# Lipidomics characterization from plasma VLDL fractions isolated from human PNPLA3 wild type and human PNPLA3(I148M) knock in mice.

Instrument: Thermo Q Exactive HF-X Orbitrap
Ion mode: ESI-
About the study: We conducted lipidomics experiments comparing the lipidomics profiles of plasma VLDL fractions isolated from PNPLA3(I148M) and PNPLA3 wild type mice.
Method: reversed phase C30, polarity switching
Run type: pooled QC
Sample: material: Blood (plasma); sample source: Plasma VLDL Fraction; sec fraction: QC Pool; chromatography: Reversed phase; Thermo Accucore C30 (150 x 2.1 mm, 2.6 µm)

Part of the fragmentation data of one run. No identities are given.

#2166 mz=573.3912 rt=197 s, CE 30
strong (>30%): 288.2930
medium (5-30%): 513.3699 224.0695
weak (<5%): 242.0796 224.1593

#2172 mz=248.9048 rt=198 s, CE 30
strong (>30%): 248.9735
weak (<5%): 249.0045 248.9435

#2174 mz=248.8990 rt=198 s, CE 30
strong (>30%): 248.9735
weak (<5%): 249.0045 248.9498 248.9439 248.9008

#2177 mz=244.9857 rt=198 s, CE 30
strong (>30%): 180.9888 118.9232
medium (5-30%): 221.8859 200.8586 99.9247
weak (<5%): 201.8491 116.9273 112.9844

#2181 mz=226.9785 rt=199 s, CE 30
strong (>30%): 112.9845
medium (5-30%): 194.9211 115.9197 68.9945
weak (<5%): 224.8538 158.9771 100.9330 99.9246

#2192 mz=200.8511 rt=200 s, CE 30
strong (>30%): 99.9247
medium (5-30%): 112.9388
weak (<5%): 116.9274

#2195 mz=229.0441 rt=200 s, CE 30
strong (>30%): 196.9155 112.9845
medium (5-30%): 182.9881 102.9281 68.9946
weak (<5%): 199.8506 184.8634

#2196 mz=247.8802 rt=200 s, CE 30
strong (>30%): 212.9107 118.9232
medium (5-30%): 134.8937
weak (<5%): 225.1428 224.9635

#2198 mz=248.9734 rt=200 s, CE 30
strong (>30%): 248.9735
weak (<5%): 220.9347

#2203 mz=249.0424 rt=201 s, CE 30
strong (>30%): 248.9735
weak (<5%): 249.0461 249.0042 248.9495 248.9431

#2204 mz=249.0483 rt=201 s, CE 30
strong (>30%): 248.9736
weak (<5%): 249.0459 249.0043 248.9972 248.9494 248.9432

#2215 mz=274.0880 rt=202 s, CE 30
strong (>30%): 223.8120 179.8398 146.8394 115.9200 99.9247 93.0608
medium (5-30%): 112.9843

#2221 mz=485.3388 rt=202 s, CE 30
strong (>30%): 288.2929
medium (5-30%): 225.1489 196.0377 110.0412

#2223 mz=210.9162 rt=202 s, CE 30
strong (>30%): 210.9162 116.9287
weak (<5%): 178.8582 112.9845

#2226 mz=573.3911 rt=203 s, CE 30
strong (>30%): 288.2930
medium (5-30%): 513.3702 224.0693
weak (<5%): 242.0799 220.9052

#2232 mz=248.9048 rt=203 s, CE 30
strong (>30%): 248.9735
weak (<5%): 249.0045 248.9497 248.9437

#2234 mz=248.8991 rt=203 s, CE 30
strong (>30%): 248.9735
weak (<5%): 249.0456 249.0033 248.9972 248.9425

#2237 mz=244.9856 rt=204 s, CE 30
strong (>30%): 180.9888 118.9231
medium (5-30%): 200.8585 99.9247
weak (<5%): 201.8490 116.9276 112.9847

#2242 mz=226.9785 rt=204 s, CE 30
strong (>30%): 112.9845
medium (5-30%): 194.9211 115.9196 68.9945
weak (<5%): 197.8558 182.8689 158.9772 100.9329 99.9247

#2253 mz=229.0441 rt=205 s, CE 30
strong (>30%): 196.9156 112.9845
medium (5-30%): 182.9881 102.9281 68.9945
weak (<5%): 199.8507 184.8633

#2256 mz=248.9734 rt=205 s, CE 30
strong (>30%): 248.9734
weak (<5%): 248.9973 248.9425 248.8983

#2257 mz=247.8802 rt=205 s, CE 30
strong (>30%): 212.9107 118.9231
medium (5-30%): 134.8936
weak (<5%): 224.9626 210.9160

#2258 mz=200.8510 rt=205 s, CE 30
strong (>30%): 99.9247
medium (5-30%): 112.9387

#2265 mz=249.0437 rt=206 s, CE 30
strong (>30%): 248.9735
weak (<5%): 249.0456 249.0033 248.9973 248.9494 248.9425

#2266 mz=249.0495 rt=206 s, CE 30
strong (>30%): 248.9735
weak (<5%): 249.0457 249.0036 248.9973 248.9494 248.9426

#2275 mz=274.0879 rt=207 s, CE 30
strong (>30%): 223.8235 223.8114 199.8504 179.8399 115.9198 112.9850 99.9246 81.0537 64.0950 58.9770

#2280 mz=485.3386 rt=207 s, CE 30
strong (>30%): 288.2929
medium (5-30%): 196.0378
weak (<5%): 224.8645 214.0486

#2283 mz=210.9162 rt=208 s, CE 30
strong (>30%): 210.9161 116.9287
weak (<5%): 112.9843

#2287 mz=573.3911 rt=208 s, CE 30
strong (>30%): 288.2930
medium (5-30%): 513.3701 224.0694 220.9115 220.8944
weak (<5%): 545.7420 220.9564 220.8709 167.0109 113.0290 99.9557 70.9485

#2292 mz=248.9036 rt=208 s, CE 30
strong (>30%): 248.9735
weak (<5%): 249.0042 248.9432 248.9011
